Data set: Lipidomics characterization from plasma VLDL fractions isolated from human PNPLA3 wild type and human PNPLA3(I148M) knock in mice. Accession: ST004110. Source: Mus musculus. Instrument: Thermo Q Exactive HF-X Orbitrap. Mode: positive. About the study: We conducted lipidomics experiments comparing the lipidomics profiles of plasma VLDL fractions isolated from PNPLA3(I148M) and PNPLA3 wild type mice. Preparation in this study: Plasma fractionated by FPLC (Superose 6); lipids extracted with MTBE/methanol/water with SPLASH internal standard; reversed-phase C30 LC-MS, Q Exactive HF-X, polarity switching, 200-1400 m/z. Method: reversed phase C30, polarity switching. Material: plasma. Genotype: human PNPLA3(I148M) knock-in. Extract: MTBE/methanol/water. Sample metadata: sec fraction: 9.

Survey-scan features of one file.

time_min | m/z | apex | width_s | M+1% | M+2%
20.73 | 432.2384 | 1.6e5 | 21 | - | -
20.73 | 691.6120 | 1.4e5 | 9 | - | -
20.73 | 263.1866 | 1.4e5 | 8 | - | -
20.75 | 917.7924 | 2.1e5 | 4 | - | -
20.75 | 444.3238 | 1.8e5 | 63 | - | -
20.75 | 794.7232 | 1.7e5 | 10 | - | -
20.78 | 969.8902 | 1.5e5 | 5 | - | -
20.78 | 279.1442 | 1.4e5 | 10 | - | -
20.79 | 265.2388 | 2.1e5 | 266 | - | -
20.79 | 343.2458 | 1.6e5 | 77 | - | -
20.79 | 477.4790 | 1.5e5 | 3 | - | -
20.79 | 549.5370 | 1.5e5 | 29 | - | -
20.80 | 590.6071 | 1.5e5 | 64 | - | -
20.80 | 667.6627 | 1.4e5 | 11 | - | -
20.82 | 746.5634 | 1.4e5 | 12 | - | -
20.82 | 230.1753 | 1.4e5 | 9 | - | -
20.82 | 211.1442 | 1.4e5 | 18 | - | -
20.82 | 211.1693 | 1.4e5 | 6 | - | -
20.82 | 919.7169 | 1.3e5 | 3 | - | -
20.82 | 293.1970 | 1.3e5 | 10 | - | -
20.83 | 207.0854 | 2.7e5 | 149 | - | -
20.83 | 283.2130 | 2.3e5 | 77 | - | -
20.83 | 221.1014 | 2.0e5 | 144 | - | -
20.83 | 281.1598 | 1.9e5 | 34 | - | -
20.83 | 301.1264 | 1.7e5 | 23 | - | -
20.83 | 277.2022 | 1.7e5 | 35 | - | -
20.83 | 453.3984 | 1.7e5 | 21 | - | -
20.83 | 337.1610 | 1.6e5 | 9 | - | -
20.83 | 686.6569 | 1.4e5 | 17 | - | -
20.83 | 277.0694 | 1.3e5 | 13 | - | -
20.83 | 690.6960 | 1.3e5 | 26 | - | -
20.85 | 893.7007 | 3.2e5 | 5 | - | -
20.85 | 241.1296 | 2.1e5 | 187 | - | -
20.85 | 331.2093 | 1.9e5 | 243 | - | -
20.85 | 717.7242 | 1.8e5 | 41 | - | -
20.85 | 255.1451 | 1.8e5 | 35 | - | -
20.87 | 421.3521 | 2.2e5 | 234 | - | -
20.87 | 282.1177 | 1.9e5 | 21 | - | -
20.87 | 335.9784 | 1.9e5 | 27 | - | -
20.87 | 309.1307 | 1.8e5 | 235 | - | -
